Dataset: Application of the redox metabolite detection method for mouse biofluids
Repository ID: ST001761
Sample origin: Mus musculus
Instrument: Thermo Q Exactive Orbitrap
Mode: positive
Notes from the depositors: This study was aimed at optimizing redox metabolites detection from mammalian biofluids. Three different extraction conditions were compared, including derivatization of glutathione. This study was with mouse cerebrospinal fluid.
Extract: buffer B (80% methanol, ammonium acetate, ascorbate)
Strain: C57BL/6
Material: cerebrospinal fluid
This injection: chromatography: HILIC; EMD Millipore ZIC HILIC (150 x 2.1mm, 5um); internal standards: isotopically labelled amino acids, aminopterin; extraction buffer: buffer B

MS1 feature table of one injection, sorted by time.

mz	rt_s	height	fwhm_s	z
158.118	556	2.6e4	184	-
115.075	556	2.5e4	54	-
175.112	556	2.4e4	98	-
760.218	556	2.3e4	48	-
476.321	556	2.2e4	58	-
137.096	556	2.2e4	30	-
116.016	556	1.9e4	14	-
189.123	556	1.8e4	9	-
133.061	556	1.7e4	15	-
628.549	556	1.6e4	30	-
167.081	556	1.6e4	14	-
147.096	556	1.4e4	9	-
225.016	557	5.3e4	11	-
130.057	557	4.7e4	11	-
231.032	557	4.4e4	15	-
249.108	557	4.3e4	20	-
183.149	557	4.2e4	59	-
140.118	557	3.7e4	29	-
131.118	557	3.2e4	72	-
147.086	557	3.1e4	6	-
267.076	557	3.1e4	17	-
187.030	557	2.3e4	15	-
457.157	557	2.2e4	9	-
99.055	557	2.2e4	8	-
221.074	557	2.0e4	12	-
247.226	557	1.9e4	44	-
228.996	557	1.7e4	8	-
239.128	557	1.6e4	11	-
284.294	557	1.4e4	14	-
266.042	559	4.5e4	12	-
330.980	559	4.4e4	8	-
246.997	559	3.1e4	9	-
249.030	559	3.0e4	14	-
223.063	559	2.9e4	124	-
318.986	559	2.5e4	11	-
217.107	559	2.5e4	133	-
125.037	559	2.5e4	9	-
265.008	559	2.3e4	6	-
159.100	559	2.2e4	36	-
336.310	559	2.2e4	48	-
155.043	559	2.2e4	11	-
141.139	559	2.2e4	63	-
169.170	559	2.0e4	56	-
314.146	559	2.0e4	47	-
306.299	559	1.9e4	24	-
87.092	559	1.9e4	12	-
143.118	559	1.5e4	17	-
109.101	560	2.1e4	68	-
175.131	560	2.1e4	27	-
238.180	560	1.7e4	64	-
309.227	562	2.0e4	21	-
163.112	562	1.8e4	45	-
213.185	562	1.7e4	27	-
360.149	563	3.8e4	17	-
90.055	563	1.8e4	14	-
200.172	563	1.7e4	27	-
256.092	565	3.0e4	11	-
125.038	565	2.8e4	9	-
358.979	565	2.5e4	58	-
431.384	565	2.5e4	51	-
493.407	565	2.1e4	44	-
321.913	565	1.3e4	12	-
72.081	566	2.2e4	63	-
382.876	566	1.8e4	20	-
129.091	566	1.6e4	14	-
166.064	568	3.0e4	30	-
387.087	568	2.1e4	9	-
340.267	568	2.0e4	11	-
298.346	568	1.9e4	14	-
157.028	568	1.8e4	37	-
318.900	568	1.8e4	11	-
169.086	568	1.7e4	9	-
133.101	568	1.6e4	12	-
222.112	568	1.5e4	11	-
752.512	568	1.4e4	17	-
143.048	568	1.4e4	9	-
432.237	569	2.3e4	33	-
218.936	569	2.2e4	15	-
182.024	569	1.7e4	11	-
91.054	569	1.6e4	21	-
196.133	569	1.4e4	9	-
300.201	569	1.4e4	17	-
278.903	571	2.2e4	40	-
154.086	571	2.0e4	57	-
278.269	571	2.0e4	14	-
202.933	571	1.7e4	17	-
422.868	571	1.5e4	30	-
124.112	571	1.3e4	17	-
98.984	572	3.7e4	35	-
213.048	572	3.2e4	24	-
304.899	572	3.2e4	72	-
614.482	572	1.9e4	42	-
153.102	572	1.8e4	11	-
142.134	572	1.6e4	15	-
358.201	572	1.4e4	15	-
374.857	572	1.3e4	12	-
168.946	574	5.6e4	82	-
125.038	574	3.2e4	9	-
316.188	574	2.6e4	72	-
237.169	574	2.6e4	47	-
400.887	574	2.4e4	41	-
198.001	574	2.2e4	49	-
340.882	574	2.1e4	57	-
476.198	574	2.0e4	33	-
145.122	574	1.7e4	36	-
87.044	574	1.4e4	17	-
174.112	574	1.2e4	14	-
189.122	574	1.2e4	18	-
244.932	576	4.2e4	65	-
249.095	576	3.1e4	15	-
125.107	576	2.6e4	57	-
188.129	576	2.1e4	35	-
193.159	576	1.7e4	30	-
129.102	576	1.4e4	8	-
234.134	576	1.4e4	8	-
518.431	577	1.7e4	14	-
375.937	577	1.6e4	15	-
118.065	577	1.5e4	9	-
154.021	579	4.9e4	15	-
168.138	579	2.5e4	49	-
215.164	579	2.4e4	76	-
136.076	579	2.1e4	30	-
74.060	579	1.9e4	43	-
202.069	579	1.9e4	14	-
292.908	579	1.6e4	34	-
260.012	579	1.6e4	12	-
106.086	579	1.5e4	14	-
279.179	579	1.4e4	9	-
546.463	579	1.3e4	20	-
110.057	580	4.3e4	17	-
189.148	580	2.6e4	374	-
205.971	580	2.0e4	18	-
140.126	580	1.9e4	23	-
182.009	580	1.8e4	23	-
550.217	580	1.8e4	34	-
255.029	580	1.6e4	8	-
116.016	580	1.5e4	23	-
396.915	580	1.5e4	20	-
220.020	582	4.1e4	15	-
537.354	582	2.0e4	29	-
304.936	582	1.5e4	35	-
154.123	582	1.3e4	18	-
408.368	582	1.2e4	8	-
125.038	583	3.3e4	17	-
168.012	583	1.6e4	12	-
136.112	583	1.6e4	14	-
129.066	583	1.4e4	15	-
251.047	585	2.6e4	62	-
180.159	585	2.3e4	88	-
159.996	585	2.3e4	12	-
196.105	585	1.7e4	40	-
140.107	585	1.4e4	12	-
212.986	585	1.2e4	18	-
445.119	586	3.0e4	8	-
263.073	586	2.8e4	18	-
344.891	586	2.4e4	49	-
160.181	586	2.0e4	26	-
374.062	586	2.0e4	29	-
196.126	586	1.8e4	17	-
187.133	586	1.7e4	26	-
223.096	586	1.5e4	20	-
284.294	586	1.4e4	18	-
262.165	586	1.2e4	15	-
193.122	588	2.2e4	49	-
159.157	588	2.2e4	50	-
200.201	588	2.0e4	35	-
244.993	588	1.9e4	12	-
318.079	588	1.8e4	15	-
140.959	589	3.8e4	71	-
173.118	589	1.9e4	31	-
314.146	589	1.6e4	20	-
261.120	591	2.2e4	38	-
261.946	591	1.3e4	11	-
222.112	591	1.2e4	12	-
266.914	592	3.1e4	38	-
374.903	592	2.7e4	72	-
278.268	592	2.1e4	17	-
296.926	592	2.0e4	13	-
177.112	592	1.9e4	26	-
289.273	592	1.9e4	14	-
234.149	592	1.9e4	25	-
184.073	594	5.4e4	14	-
128.071	594	2.5e4	69	-
250.891	594	2.2e4	29	-
220.919	594	2.1e4	23	-
165.068	594	2.0e4	48	-
222.999	594	1.5e4	8	-
137.025	594	1.4e4	30	-
141.066	594	1.4e4	13	-
400.253	594	1.4e4	36	-
708.486	594	1.4e4	8	-
205.001	595	4.9e4	14	-
180.044	595	3.0e4	51	-
399.144	595	2.9e4	12	-
173.021	595	2.2e4	12	-
170.165	595	2.1e4	48	-
206.004	595	2.1e4	12	-
111.055	595	2.0e4	32	-
549.412	595	1.5e4	15	-
832.237	595	1.5e4	18	-
180.102	595	1.3e4	23	-
317.149	595	1.2e4	26	-
220.067	595	1.2e4	11	-
154.123	595	1.1e4	9	-
156.102	597	1.8e4	42	-
133.101	597	1.7e4	19	-
157.170	597	1.7e4	14	-
760.217	597	1.7e4	13	-
340.267	597	1.7e4	18	-
143.048	597	1.6e4	21	-
116.107	597	1.5e4	18	-
164.107	597	1.5e4	14	-
216.985	597	1.4e4	8	-
87.092	598	1.9e4	12	-
221.074	598	1.9e4	29	-
242.133	600	3.0e4	10	-
193.008	600	2.8e4	13	-
181.122	600	2.5e4	58	-
126.055	602	2.7e4	118	-
169.086	602	2.2e4	39	-
236.998	602	2.0e4	13	-
250.015	602	1.6e4	14	-
167.154	604	3.9e4	34	-
263.111	604	3.6e4	14	-
98.984	604	3.5e4	26	-
120.065	604	3.1e4	30	-
150.128	604	2.9e4	104	-
223.118	604	1.8e4	11	-
400.305	604	1.8e4	10	-
226.936	606	3.6e4	81	-
472.339	606	1.9e4	25	-
223.096	606	1.5e4	9	-
230.175	606	1.4e4	9	-
232.017	608	3.8e4	24	-
298.100	608	2.8e4	11	-
216.014	608	2.7e4	9	-
188.053	608	2.6e4	20	-
332.005	608	2.6e4	22	-
539.162	608	1.7e4	9	-
125.038	611	4.3e4	26	-
218.895	611	2.5e4	56	-
759.219	611	2.3e4	9	-
234.025	611	2.0e4	9	-
247.226	611	1.7e4	11	-
72.081	611	1.6e4	9	-
96.957	613	5.3e4	87	-
132.077	613	4.7e4	15	-
210.196	613	4.1e4	68	-
322.909	613	3.8e4	76	-
361.365	613	2.9e4	13	-
195.974	613	2.3e4	48	-
217.107	613	2.1e4	9	-
265.992	613	2.1e4	11	-
177.112	613	2.0e4	9	-
448.349	613	1.9e4	31	-
686.199	613	1.9e4	11	-
142.086	613	1.7e4	11	-
232.129	615	4.9e4	15	-
268.893	615	4.7e4	55	-
274.910	615	4.4e4	44	-
225.196	615	2.3e4	9	-
293.174	615	1.5e4	9	-
115.075	615	1.3e4	9	-
120.972	617	4.8e4	79	-
197.008	617	3.1e4	36	-
308.885	617	3.0e4	44	-
124.042	617	3.0e4	18	-
202.933	617	2.7e4	27	-
242.914	617	2.4e4	24	-
183.138	617	2.3e4	9	-
344.892	617	2.0e4	15	-
266.914	617	2.0e4	22	-
375.937	617	1.9e4	9	-
251.070	617	1.5e4	11	-
182.165	619	5.2e4	58	-
213.048	619	4.2e4	20	-
200.164	619	3.6e4	18	-
166.097	619	3.4e4	31	-
252.123	619	2.7e4	15	-
236.897	619	2.5e4	71	-
172.097	619	2.5e4	59	-
260.912	619	2.4e4	36	-
211.169	619	2.3e4	13	-
158.117	619	2.0e4	11	-
109.101	619	1.9e4	46	-
128.071	619	1.8e4	9	-
400.253	619	1.8e4	13	-
116.107	619	1.6e4	15	-
187.133	619	1.5e4	11	-
417.039	619	1.4e4	9	-
157.170	619	1.4e4	9	-
203.955	622	4.6e4	85	-
130.933	622	2.9e4	54	-
468.389	622	2.4e4	18	-
229.235	622	2.3e4	24	-
175.112	622	1.7e4	18	-
244.191	622	1.5e4	9	-
293.009	624	3.2e4	13	-
182.024	624	2.4e4	50	-
304.936	624	1.8e4	13	-
283.225	624	1.2e4	9	-
98.984	626	3.7e4	15	-
188.129	626	1.9e4	28	-
277.139	628	3.2e4	9	-
203.988	628	2.7e4	13	-
284.956	628	2.5e4	9	-
251.041	628	2.3e4	9	-
118.068	628	2.2e4	18	-
600.519	628	2.2e4	22	-
247.226	628	1.6e4	15	-
163.112	628	1.4e4	9	-
278.940	630	4.8e4	22	-
210.022	630	4.5e4	20	-
415.211	630	3.3e4	35	-
273.991	630	3.2e4	11	-
147.998	630	2.7e4	11	-
262.962	630	2.5e4	22	-
165.051	630	2.3e4	9	-
120.044	630	2.1e4	24	-
87.044	630	2.0e4	11	-
180.159	630	1.9e4	9	-
128.071	630	1.8e4	15	-
245.044	630	1.8e4	9	-
238.956	630	1.5e4	9	-
422.975	633	4.8e4	13	-
252.009	633	4.4e4	15	-
173.165	633	3.8e4	24	-
178.123	633	3.5e4	18	-
358.979	633	3.1e4	15	-
226.000	633	3.0e4	20	-
186.149	633	3.0e4	18	-
444.957	633	2.9e4	9	-
557.245	633	2.9e4	22	-
394.352	633	2.8e4	9	-
372.065	633	2.7e4	26	-
350.326	633	2.7e4	20	-
327.252	633	2.7e4	24	-
444.331	633	2.7e4	26	-
266.946	633	2.6e4	13	-
252.123	633	2.2e4	24	-
132.102	633	2.2e4	22	-
154.086	633	2.1e4	11	-
117.102	633	2.1e4	18	-
416.958	633	2.1e4	11	-
236.113	633	2.0e4	31	-
251.070	633	2.0e4	11	-
260.938	633	2.0e4	20	-
131.118	633	2.0e4	11	-
183.138	633	1.9e4	11	-
472.339	633	1.9e4	9	-
164.136	633	1.9e4	13	-
219.983	633	1.8e4	9	-
116.002	633	1.7e4	22	-
238.180	633	1.6e4	9	-
107.070	635	3.5e4	26	-
279.974	635	3.0e4	24	-
300.921	635	2.5e4	13	-
142.026	635	2.4e4	11	-
203.143	635	2.3e4	11	-
206.067	635	2.2e4	13	-
374.903	635	2.1e4	20	-
314.146	635	1.8e4	9	-
221.074	635	1.6e4	9	-
193.122	637	2.5e4	20	-
150.128	637	2.2e4	11	-
138.055	637	2.1e4	24	-
686.198	637	1.7e4	9	-
241.154	639	3.8e4	24	-
142.969	639	3.6e4	20	-
465.376	639	3.5e4	46	-
125.038	639	2.7e4	20	-
166.107	639	2.7e4	55	-
246.060	639	2.5e4	9	-
122.096	639	2.3e4	20	-
125.107	639	2.3e4	11	-
115.075	639	2.3e4	13	-
424.363	639	2.2e4	24	-
158.117	639	2.2e4	20	-
170.118	639	2.1e4	20	-
422.337	639	2.1e4	9	-
317.149	639	1.9e4	13	-
159.065	639	1.8e4	9	-
308.279	639	1.6e4	13	-
120.987	641	4.2e4	13	-
178.993	641	3.1e4	13	-
214.954	641	2.8e4	11	-
121.040	641	2.8e4	20	-
664.461	641	2.7e4	22	-
759.219	641	2.4e4	11	-
123.080	641	2.3e4	72	-
115.123	641	2.0e4	11	-
169.086	641	1.8e4	33	-
120.089	641	1.6e4	11	-
431.384	641	1.3e4	9	-
140.118	643	2.7e4	35	-
488.300	643	2.7e4	31	-
189.148	643	2.4e4	11	-
190.050	643	2.3e4	20	-
127.112	643	2.3e4	13	-
268.190	643	1.7e4	18	-
